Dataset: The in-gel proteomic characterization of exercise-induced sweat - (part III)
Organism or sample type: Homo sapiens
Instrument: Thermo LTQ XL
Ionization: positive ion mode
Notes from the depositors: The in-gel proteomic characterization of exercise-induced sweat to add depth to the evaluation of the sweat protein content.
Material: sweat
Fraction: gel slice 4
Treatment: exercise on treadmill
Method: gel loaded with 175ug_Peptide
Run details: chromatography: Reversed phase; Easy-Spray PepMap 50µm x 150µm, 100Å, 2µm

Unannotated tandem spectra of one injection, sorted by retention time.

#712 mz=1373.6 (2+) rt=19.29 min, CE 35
1300.7(100)
1292.5(67)
1191.1(59)
1118.2(45)
773.6(39)
1346.8(39)
1110.2(35)
1350.6(33)
1284.1(31)
1291.7(29)

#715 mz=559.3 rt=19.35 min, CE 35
499.3(100)
541.1(16)
440.2(13)
517.3(8)
542.0(8)
479.3(6)
540.5(6)
539.2(4)
428.2(4)
219.1(3)

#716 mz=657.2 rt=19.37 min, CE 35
639.3(100)
366.1(46)
597.4(44)
542.9(22)
562.9(20)
620.9(17)
204.0(15)
561.3(13)
638.2(13)
613.2(12)

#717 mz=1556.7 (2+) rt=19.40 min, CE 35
1374.1(100)
1483.7(69)
1483.1(48)
1475.2(44)
1364.6(40)
1491.9(37)
1459.3(34)
1474.3(33)
1691.8(31)
1365.3(22)

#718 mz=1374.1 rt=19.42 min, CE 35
1191.3(100)
1300.9(85)
1292.5(79)
1309.3(71)
1301.5(52)
1118.5(49)
1300.2(47)
1341.4(40)
1276.9(37)
1322.8(33)

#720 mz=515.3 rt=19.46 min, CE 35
498.4(100)
257.1(69)
481.3(56)
175.0(49)
480.2(47)
242.1(46)
497.3(37)
341.1(22)
274.2(16)
225.0(15)

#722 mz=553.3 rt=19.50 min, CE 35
493.3(100)
536.2(31)
422.2(21)
535.0(20)
518.2(15)
438.2(11)
534.3(6)
516.8(4)
511.3(4)
509.0(3)

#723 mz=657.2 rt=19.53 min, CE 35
638.8(100)
639.5(83)
597.3(63)
366.1(60)
542.9(26)
559.2(24)
204.1(23)
637.1(22)
620.8(20)
537.4(20)

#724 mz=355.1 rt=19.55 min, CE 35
267.1(100)
336.9(56)
285.1(10)
260.9(8)
338.0(7)
354.8(7)
339.2(7)
284.5(6)
241.1(3)
310.5(3)

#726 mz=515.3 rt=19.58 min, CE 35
498.3(100)
257.1(65)
481.4(56)
175.1(50)
480.4(44)
242.1(42)
497.3(33)
274.2(18)
341.2(17)
225.2(12)

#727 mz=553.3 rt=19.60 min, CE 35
493.3(100)
536.2(36)
535.0(24)
422.3(23)
518.2(15)
438.3(10)
459.0(5)
534.1(4)
511.4(4)
509.2(4)

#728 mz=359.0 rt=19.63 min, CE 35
340.8(100)
358.8(13)
342.0(13)
323.0(6)
338.9(6)
270.0(6)
349.6(5)
265.0(5)
338.1(4)
331.1(4)

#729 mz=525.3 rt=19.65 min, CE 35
506.9(100)
507.6(35)
431.9(22)
410.9(20)
430.8(18)
506.2(15)
488.7(14)
508.4(14)
394.1(14)
454.2(11)

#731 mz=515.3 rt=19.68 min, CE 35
498.4(100)
257.1(73)
481.3(63)
175.1(54)
480.3(48)
242.0(45)
497.6(40)
341.0(21)
274.1(19)
367.2(12)

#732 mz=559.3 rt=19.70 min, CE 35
499.3(100)
541.0(19)
440.2(11)
517.2(8)
542.1(8)
479.5(5)
464.8(4)
539.3(4)
521.2(4)
303.2(4)

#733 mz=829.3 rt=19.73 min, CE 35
811.4(100)
810.6(70)
812.5(44)
714.8(36)
589.4(24)
792.9(20)
802.3(18)
809.5(12)
692.7(12)
769.5(11)

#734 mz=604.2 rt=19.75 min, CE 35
544.1(100)
586.9(78)
569.2(71)
568.3(63)
508.2(37)
545.3(36)
490.8(29)
550.2(25)
509.2(23)
587.7(20)

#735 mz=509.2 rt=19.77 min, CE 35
491.0(100)
438.3(53)
424.0(47)
492.1(30)
414.9(21)
268.0(15)
437.3(13)
473.0(12)
508.9(10)
474.1(9)

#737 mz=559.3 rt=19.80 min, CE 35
499.3(100)
541.1(20)
440.2(12)
517.2(8)
542.3(6)
479.3(6)
219.1(4)
539.2(4)
524.2(3)
521.2(3)

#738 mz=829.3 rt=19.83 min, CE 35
810.8(100)
811.7(66)
589.3(27)
812.6(25)
714.7(24)
792.7(18)
809.0(18)
715.7(10)
790.4(10)
784.5(9)

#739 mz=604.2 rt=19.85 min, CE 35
585.9(100)
544.3(91)
568.2(61)
508.1(54)
543.5(43)
587.0(27)
550.1(25)
560.2(18)
509.9(17)
583.3(16)

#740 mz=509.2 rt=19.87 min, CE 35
491.2(100)
438.2(77)
424.1(58)
492.2(56)
490.4(45)
381.3(20)
414.8(19)
472.8(17)
437.0(17)
395.0(14)

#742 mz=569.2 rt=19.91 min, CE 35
509.3(100)
508.7(35)
551.2(35)
550.1(7)
454.9(6)
525.2(5)
533.0(3)
474.9(3)

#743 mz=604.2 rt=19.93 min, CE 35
585.7(100)
544.2(94)
568.2(69)
543.5(60)
508.1(59)
586.5(44)
550.2(28)
567.3(22)
583.6(16)
509.9(15)

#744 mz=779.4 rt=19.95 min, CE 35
761.3(100)
760.5(74)
665.1(69)
743.2(50)
762.3(43)
719.0(37)
684.7(29)
338.2(28)
766.6(26)
741.1(20)

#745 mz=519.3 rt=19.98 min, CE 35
477.3(100)
501.0(50)
501.9(17)
483.1(11)
500.2(11)
424.9(11)
447.1(7)
499.2(6)
425.9(5)
404.9(5)

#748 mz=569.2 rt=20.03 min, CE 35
509.3(100)
551.1(31)
508.6(25)
550.4(6)
552.0(6)
454.8(5)
533.0(4)
525.4(4)

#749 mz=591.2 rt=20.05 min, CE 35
531.3(100)
573.1(25)
546.2(12)
573.9(10)
547.2(7)
572.4(7)
476.9(7)
530.1(5)
497.1(4)
549.1(4)

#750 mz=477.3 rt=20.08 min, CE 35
459.0(100)
442.4(43)
236.1(42)
460.1(40)
347.3(29)
406.2(27)
247.2(25)
382.8(18)
364.2(15)
335.2(14)

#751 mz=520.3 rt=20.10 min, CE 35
477.3(100)
502.1(21)
478.4(13)
503.0(11)
501.3(10)
405.9(5)
511.2(4)
483.5(3)

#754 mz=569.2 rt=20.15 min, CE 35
509.3(100)
551.0(29)
508.4(17)
552.0(5)
454.9(4)
550.0(4)
532.9(3)

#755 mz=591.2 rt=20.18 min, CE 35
531.3(100)
573.0(25)
530.5(15)
546.2(13)
572.4(13)
573.8(10)
496.9(9)
547.2(8)
476.9(7)
549.3(7)

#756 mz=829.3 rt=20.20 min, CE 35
810.8(100)
811.6(76)
812.4(52)
792.6(31)
714.9(27)
769.5(24)
589.3(14)
784.6(13)
808.7(12)
734.6(12)

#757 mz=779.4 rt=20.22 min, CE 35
761.5(100)
760.7(61)
664.9(49)
743.1(40)
762.6(33)
719.3(28)
338.2(22)
643.0(14)
766.6(13)
741.0(13)

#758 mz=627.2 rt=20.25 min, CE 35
591.3(100)
609.0(89)
590.3(27)
566.1(23)
567.3(16)
532.9(12)
512.9(10)
498.4(10)
583.2(9)
607.9(7)

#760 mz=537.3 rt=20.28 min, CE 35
519.3(100)
477.3(46)
381.2(20)
520.3(6)

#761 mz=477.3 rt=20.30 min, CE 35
458.8(100)
459.9(53)
442.5(39)
406.2(33)
236.3(31)
247.2(23)
347.2(22)
335.3(22)
433.0(17)
383.8(15)

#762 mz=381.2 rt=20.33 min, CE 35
282.1(100)
363.0(79)
264.1(31)
363.9(29)
179.1(16)
362.3(14)
247.2(11)
287.9(9)
380.9(9)
323.0(8)

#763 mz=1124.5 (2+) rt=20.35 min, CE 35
1304.9(100)
1183.3(94)
1052.0(84)
1106.1(54)
978.8(53)
1107.0(51)
1010.5(50)
1280.4(36)
1089.1(35)
1080.9(25)

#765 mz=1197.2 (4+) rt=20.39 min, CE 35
1169.9(100)
1179.6(61)
1161.8(60)
1178.5(60)
1124.1(57)
1051.4(46)
978.6(39)
1125.6(36)
1173.2(35)
1150.1(34)

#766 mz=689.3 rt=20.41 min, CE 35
575.2(100)
629.1(36)
671.4(20)
670.7(15)
653.1(8)
553.2(5)
515.4(5)
651.2(5)
591.3(4)
670.0(4)

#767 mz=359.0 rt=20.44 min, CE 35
341.0(100)
342.0(15)
340.3(14)
358.8(11)
338.8(7)
265.0(5)
315.0(5)
327.0(5)
323.1(5)
331.1(4)

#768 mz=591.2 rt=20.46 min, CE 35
531.3(100)
573.3(52)
530.7(33)
572.2(13)
546.2(12)
547.2(11)
496.8(9)
476.9(9)
554.8(8)
497.8(5)

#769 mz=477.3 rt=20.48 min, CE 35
459.0(100)
460.1(66)
442.3(57)
236.3(54)
406.3(36)
247.2(34)
458.4(29)
335.2(24)
441.1(23)
347.2(23)

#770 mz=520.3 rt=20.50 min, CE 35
477.3(100)
502.0(26)
478.4(18)
503.0(10)
501.2(8)
426.7(5)
483.9(5)
425.7(4)
475.9(4)

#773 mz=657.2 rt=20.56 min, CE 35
638.9(100)
366.1(76)
639.5(74)
597.3(64)
542.8(32)
204.1(32)
562.7(31)
621.0(30)
638.2(23)
561.3(21)

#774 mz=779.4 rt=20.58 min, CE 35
761.6(100)
760.7(89)
664.7(46)
762.5(44)
743.2(40)
338.2(37)
719.1(28)
665.6(23)
747.8(18)
759.2(17)

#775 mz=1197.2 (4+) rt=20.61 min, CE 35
1124.5(100)
1051.6(61)
1052.4(45)
979.1(45)
1401.7(44)
1280.0(38)
1179.0(35)
1591.4(29)
1007.6(27)
1498.8(27)

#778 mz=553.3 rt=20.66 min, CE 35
493.2(100)
536.2(37)
535.0(26)
422.4(23)
518.2(15)
438.4(9)
534.4(7)
458.8(4)
511.3(4)
425.3(3)

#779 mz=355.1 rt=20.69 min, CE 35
267.0(100)
337.0(66)
336.3(14)
337.9(11)
285.1(11)
284.5(9)
260.8(7)
354.8(6)
311.0(4)
294.9(4)

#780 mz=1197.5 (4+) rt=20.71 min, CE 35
1124.3(100)
1280.1(72)
1161.0(48)
1179.5(46)
1401.9(36)
1305.0(35)
1051.5(34)
1178.8(33)
1149.0(30)
1180.6(25)

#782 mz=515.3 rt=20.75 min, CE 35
498.3(100)
257.0(65)
481.5(54)
175.1(51)
242.1(41)
480.6(41)
497.4(36)
341.2(23)
274.2(18)
225.0(13)

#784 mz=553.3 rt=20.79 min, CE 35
493.3(100)
536.2(30)
422.3(29)
535.0(24)
518.2(16)
438.3(13)
516.7(6)
534.2(6)
511.3(4)
425.3(4)

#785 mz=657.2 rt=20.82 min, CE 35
639.2(100)
638.5(91)
366.1(59)
597.3(57)
559.4(27)
543.0(26)
562.7(26)
620.9(24)
560.4(23)
561.3(23)

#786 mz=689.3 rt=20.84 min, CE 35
575.3(100)
671.1(37)
629.1(34)
515.2(7)
672.2(6)
595.0(5)
645.4(4)
653.1(4)
670.2(4)
553.3(3)

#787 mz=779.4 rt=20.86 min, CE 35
761.2(100)
664.8(26)
762.4(20)
338.2(18)
719.1(15)
742.8(13)
743.4(11)
759.8(11)
684.9(8)
643.1(7)

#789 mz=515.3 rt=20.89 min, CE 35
498.3(100)
257.3(54)
481.3(54)
175.1(43)
480.3(41)
242.1(36)
497.2(34)
341.2(17)
274.1(17)
225.0(16)

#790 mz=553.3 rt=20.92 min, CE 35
493.3(100)
536.2(30)
535.0(28)
422.3(26)
518.2(14)
438.2(9)
511.2(5)
458.9(4)
509.2(4)
543.8(4)

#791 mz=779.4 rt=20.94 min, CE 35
761.2(100)
665.0(45)
762.3(45)
760.1(35)
743.0(30)
338.2(30)
719.2(17)
744.3(14)
684.5(12)
741.0(11)

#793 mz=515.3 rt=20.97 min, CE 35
498.4(100)
257.2(67)
481.4(59)
175.1(47)
480.4(44)
242.1(42)
497.3(41)
341.2(20)
274.3(16)
225.1(13)
